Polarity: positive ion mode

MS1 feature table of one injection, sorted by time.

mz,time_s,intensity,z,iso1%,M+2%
866.951,169,5.8e3,2,109,-
521.780,170,1.3e4,1,15,-
429.728,170,8.7e3,-,-,-
674.994,170,5.7e3,-,-,-
561.320,170,1.2e4,-,-,-
424.160,170,6.6e3,2,47,-
300.139,170,6.4e3,-,-,-
476.305,170,3.9e4,1,19,-
498.941,170,2.5e4,3,80,-
481.261,170,2.5e4,-,-,-
511.591,170,7.2e3,-,-,-
682.362,170,5.8e3,2,71,-
235.178,171,1.3e4,-,-,-
747.908,171,1.1e4,2,79,-
459.275,171,7.2e3,-,-,-
525.203,171,6.1e3,-,-,-
471.940,171,6.0e3,3,85,-
506.235,171,2.5e4,2,53,-
307.482,171,2.1e4,2,25,-
451.742,171,1.2e4,2,49,-
451.994,171,1.1e4,-,-,-
601.985,171,1.1e4,3,102,-
431.997,171,8.8e3,1,27,-
441.269,171,6.6e3,-,-,-
350.473,171,1.1e4,3,53,-
376.560,171,9.1e3,3,58,-
564.336,171,6.6e3,1,25,-
490.791,171,6.5e3,2,66,-
575.327,171,5.7e3,-,-,-
236.999,171,5.4e3,-,-,-
177.955,172,5.9e3,-,-,-
541.748,172,3.6e4,2,62,-
374.487,172,7.2e3,3,36,-
560.723,172,6.3e3,-,-,-
565.603,172,3.7e4,1,21,-
645.333,172,3.1e4,2,73,-
430.560,172,2.3e4,3,70,-
554.264,172,1.6e4,3,88,-
526.311,172,1.6e4,2,55,-
424.555,172,1.3e4,3,66,-
443.206,172,1.2e4,-,-,-
494.263,172,9.8e3,-,-,-
481.224,172,9.7e3,1,32,-
443.546,172,8.1e3,-,-,-
433.941,172,6.5e3,-,-,-
434.196,172,6.2e3,-,-,-
594.611,172,5.6e3,3,89,-
625.665,172,3.4e4,3,91,-
566.275,172,2.0e4,-,-,-
398.701,172,1.8e4,2,59,-
470.251,172,1.5e4,-,-,-
501.604,172,1.4e4,3,88,-
629.847,172,1.0e4,2,57,-
479.240,172,8.1e3,-,-,-
478.989,172,8.1e3,-,-,-
656.328,172,6.5e3,2,89,-
500.191,172,6.3e3,-,-,-
638.309,172,6.3e3,3,67,-
333.798,172,6.0e3,-,-,-
408.683,172,5.4e3,-,-,-
469.252,172,5.3e3,-,-,-
394.204,173,2.8e4,-,-,-
804.363,173,2.0e4,2,88,-
549.232,173,1.6e4,3,92,-
322.355,173,1.5e4,-,-,-
796.381,173,1.5e4,2,67,-
403.438,173,1.5e4,-,-,-
322.554,173,1.4e4,-,-,-
531.256,173,1.4e4,1,45,-
412.174,173,1.4e4,2,44,-
442.556,173,1.2e4,3,68,-
398.946,173,1.2e4,2,42,-
823.337,173,1.0e4,2,84,-
663.327,173,9.5e3,-,-,-
531.919,173,9.4e3,3,67,-
394.454,173,7.4e3,-,-,-
797.387,173,7.1e3,-,-,-
815.349,173,6.9e3,2,104,-
594.803,173,6.9e3,2,83,-
543.902,173,6.7e3,-,-,-
406.682,173,6.1e3,-,-,-
544.245,173,5.8e3,-,-,-
408.432,173,5.6e3,-,-,-
452.278,173,1.2e4,2,48,-
491.745,173,1.1e4,-,-,-
442.562,173,1.0e4,3,80,-
580.831,173,8.1e3,-,-,-
487.561,173,6.2e3,-,-,-
492.254,173,6.2e3,-,-,-
539.776,173,6.0e3,2,60,-
328.157,173,5.7e3,-,-,-
541.908,173,5.6e3,-,-,-
577.549,173,1.6e4,-,-,-
412.425,173,1.0e4,-,-,-
577.803,173,8.7e3,-,-,-
431.960,173,7.4e3,-,-,-
575.279,173,6.8e3,-,-,-
843.430,173,5.4e3,2,95,-
562.625,174,4.1e4,3,84,-
454.241,174,1.4e4,3,75,-
431.711,174,7.3e3,-,-,-
502.266,174,7.1e3,2,74,-
680.854,174,6.3e3,-,-,-
462.742,174,1.4e4,2,54,-
589.288,174,7.6e3,-,-,-
502.515,174,6.9e3,-,-,-
445.259,174,1.1e4,1,17,-
445.009,174,1.1e4,2,50,-
407.715,174,6.2e3,-,-,-
360.100,175,3.1e4,1,20,-
520.330,175,2.9e4,-,-,-
525.286,175,2.2e4,-,-,-
423.257,175,2.0e4,2,45,-
255.945,175,1.2e4,-,-,-
273.955,175,5.4e3,-,-,-
490.567,176,1.3e4,3,80,-
627.674,176,9.4e3,3,105,-
494.270,176,9.0e3,-,-,-
407.641,176,9.0e3,-,-,-
592.637,176,7.4e3,3,87,-
756.378,176,6.8e3,-,-,-
583.794,176,6.7e3,-,-,-
471.914,176,6.0e3,3,103,-
304.478,176,3.2e4,3,47,-
716.371,176,2.5e4,2,73,-
471.259,176,2.3e4,2,32,-
407.145,176,2.1e4,-,-,-
471.010,176,1.9e4,2,56,-
316.111,176,1.6e4,-,-,-
775.323,176,1.4e4,1,37,15
406.675,176,1.3e4,-,-,-
475.183,176,1.1e4,2,38,-
470.251,176,8.6e3,-,-,-
368.177,176,8.0e3,2,43,-
469.744,176,7.5e3,-,-,-
443.896,176,7.1e3,-,-,-
368.429,176,6.4e3,-,-,-
177.952,176,5.9e3,-,-,-
572.817,176,5.7e3,-,-,-
408.135,176,5.4e3,-,-,-
317.122,176,5.3e3,-,-,-
735.341,176,5.3e3,-,-,-
564.318,176,3.4e4,2,57,-
389.198,176,6.9e3,3,60,-
633.813,176,6.4e3,-,-,-
483.762,176,5.9e3,-,-,-
532.617,177,1.4e4,1,34,-
541.285,177,1.2e4,-,-,-
634.069,177,9.9e3,-,-,-
396.705,177,7.8e3,2,53,-
396.956,177,7.6e3,-,-,-
239.966,177,7.6e3,-,-,-
533.284,177,6.3e3,3,78,-
515.955,177,5.5e3,3,99,-
507.258,177,5.2e3,-,-,-
610.845,177,2.7e4,2,70,-
514.802,177,1.8e4,2,62,-
345.896,177,1.7e4,-,-,-
412.884,177,1.2e4,3,68,-
441.270,177,9.6e3,-,-,-
634.317,177,8.2e3,-,-,-
618.821,177,8.0e3,-,-,-
591.279,177,6.1e3,-,-,-
400.238,177,3.8e4,3,74,-
460.860,177,2.8e4,3,75,-
434.222,177,2.6e4,-,-,-
433.967,177,2.4e4,2,60,-
345.900,177,2.0e4,2,37,-
346.150,177,1.6e4,-,-,-
578.286,177,1.3e4,3,98,-
598.779,177,1.0e4,-,-,-
448.430,177,8.2e3,-,-,-
691.286,177,8.2e3,2,44,-
682.797,177,8.0e3,2,68,-
621.834,177,7.6e3,2,79,-
473.507,177,6.8e3,3,73,-
434.216,178,2.2e4,2,30,-
563.285,178,1.4e4,-,-,-
562.790,178,1.1e4,-,-,-
442.871,178,7.7e3,-,-,-
273.955,178,5.3e3,-,-,-
257.975,178,5.3e3,-,-,-
441.511,178,7.0e3,2,57,-
619.319,178,6.3e3,-,-,-
441.763,178,6.9e3,2,34,-
571.664,178,6.4e3,-,-,-
569.307,179,1.7e4,-,-,-
381.850,179,1.1e4,-,-,-
606.843,179,9.4e3,2,67,-
621.647,179,2.2e4,3,110,-
564.359,179,1.9e4,1,27,-
478.456,179,6.2e3,-,-,-
475.975,179,6.0e3,2,57,-
476.223,179,5.3e3,-,-,-
884.512,179,5.2e3,-,-,-
468.717,179,3.8e4,2,54,-
468.968,179,3.7e4,-,-,-
441.295,179,1.8e4,2,51,-
917.443,179,1.8e4,2,109,-
405.522,179,1.7e4,3,65,-
